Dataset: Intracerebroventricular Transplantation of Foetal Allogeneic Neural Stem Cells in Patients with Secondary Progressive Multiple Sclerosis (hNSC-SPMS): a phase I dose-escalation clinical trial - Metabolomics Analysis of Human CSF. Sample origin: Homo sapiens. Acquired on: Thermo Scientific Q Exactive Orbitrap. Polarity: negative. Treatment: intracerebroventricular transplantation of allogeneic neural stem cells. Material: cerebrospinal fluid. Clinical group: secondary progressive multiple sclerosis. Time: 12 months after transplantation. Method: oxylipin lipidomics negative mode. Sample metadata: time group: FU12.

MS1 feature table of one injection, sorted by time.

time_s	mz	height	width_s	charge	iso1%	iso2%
287	567.4377	2.9e5	5	1	35	7
287	659.1179	1.6e5	3	1	57	38
287	525.0409	1.2e5	3	1	34	23
287	271.2279	1.1e5	3	1	18	-
287	649.0888	6.1e4	2	1	61	71
287	434.9906	3.4e4	3	-	-	-
287	571.0467	2.6e4	2	-	-	-
287	595.1000	2.5e4	3	-	-	-
287	613.1126	2.4e4	2	-	-	-
287	159.0084	2.1e4	2	-	-	-
288	125.0344	2.6e4	19	-	-	-
288	583.0293	2.5e4	3	-	-	-
288	493.1239	1.4e5	2	1	31	-
288	685.1153	1.3e5	1	1	60	40
288	477.0748	8.3e4	1	-	-	-
288	339.2904	7.9e4	2	-	-	-
288	743.1399	5.2e4	2	-	-	-
288	471.0798	5.0e4	2	-	-	-
288	315.0386	4.0e4	1	-	-	-
288	671.4165	1.3e5	2	1	45	-
288	744.1398	4.1e4	2	-	-	-
288	745.1387	3.7e4	2	-	-	-
289	313.0421	2.9e5	3	-	-	-
289	407.0863	2.2e5	3	-	-	-
289	387.0604	1.0e5	2	-	-	-
289	505.0516	8.7e4	2	-	-	-
289	137.0708	5.5e4	23	-	-	-
289	613.0761	1.8e5	2	-	-	-
289	403.9358	8.6e4	1	-	-	-
289	187.0968	6.0e4	22	-	-	-
289	377.2728	3.0e5	69	-	-	-
289	239.6711	2.7e5	2	-	-	-
289	527.0200	2.7e5	2	1	32	-
289	224.6720	2.3e5	3	-	-	-
289	521.0825	1.5e5	3	-	-	-
289	137.0263	1.4e5	3	-	-	-
289	299.0509	9.1e4	3	-	-	-
290	540.3305	2.2e5	2	-	-	-
290	169.0335	2.0e5	3	-	-	-
290	103.0386	2.0e5	3	-	-	-
290	226.0066	1.9e5	7	-	-	-
290	284.0852	1.6e5	3	-	-	-
290	243.0353	1.5e5	3	-	-	-
290	207.0868	1.5e5	3	-	-	-
290	433.0116	1.4e5	4	-	-	-
290	153.0020	1.2e5	2	-	-	-
290	449.0445	9.4e4	6	-	-	-
290	221.0483	2.8e5	2	-	-	-
290	551.1475	2.3e5	3	1	47	-
290	147.0291	1.6e5	2	-	-	-
290	431.0324	1.5e5	4	-	-	-
290	192.9804	1.4e5	3	-	-	-
290	222.3181	1.3e5	3	-	-	-
290	133.9847	1.3e5	3	-	-	-
290	168.0186	1.2e5	3	-	-	-
290	121.0281	8.9e4	3	-	-	-
290	282.9946	2.6e5	3	-	-	-
290	118.9611	1.7e5	3	-	-	-
290	140.0705	1.7e5	4	-	-	-
290	307.0347	1.4e5	4	-	-	-
290	422.1903	1.4e5	55	-	-	-
290	593.1222	8.4e4	3	3	138	-
291	377.0380	2.6e5	2	-	-	-
291	271.0127	2.3e5	3	-	-	-
291	503.0673	2.1e5	1	-	-	-
291	242.0383	2.0e5	3	-	-	-
291	227.0036	1.6e5	4	-	-	-
291	347.0111	1.5e5	2	-	-	-
292	240.4471	1.1e5	2	-	-	-
292	358.0138	6.9e4	2	-	-	-
292	447.3327	8.9e4	1	-	-	-
292	117.9273	8.9e4	15	-	-	-
292	505.0515	8.2e4	5	-	-	-
292	153.1021	4.5e4	3	-	-	-
292	131.0701	4.4e4	15	-	-	-
292	423.0739	1.6e5	2	-	-	-
292	613.0758	1.5e5	3	1	43	-
292	659.0271	8.1e4	5	-	-	-
292	425.0710	7.5e4	2	-	-	-
292	437.0794	5.7e4	3	-	-	-
292	443.3493	5.3e4	1	-	-	-
292	600.0602	4.5e4	2	-	-	-
292	297.5808	4.0e4	2	-	-	-
292	128.0340	3.9e4	24	-	-	-
292	167.2618	2.4e4	2	-	-	-
293	315.0578	2.6e5	3	1	18	-
293	269.0339	5.9e4	2	-	-	-
293	599.0601	5.6e4	1	-	-	-
293	156.9800	4.9e4	15	-	-	-
293	267.1575	4.1e4	1	-	-	-
293	445.3167	4.1e4	2	-	-	-
293	477.1288	3.7e4	2	-	-	-
293	595.1213	3.5e4	2	-	-	-
293	561.0393	3.0e4	2	-	-	-
293	161.8931	2.8e4	1	-	-	-
293	398.3273	7.0e4	2	1	22	-
293	115.0387	6.5e4	18	-	-	-
293	159.0652	3.7e4	4	-	-	-
293	160.9727	3.2e4	1	-	-	-
293	187.1332	2.9e4	19	-	-	-
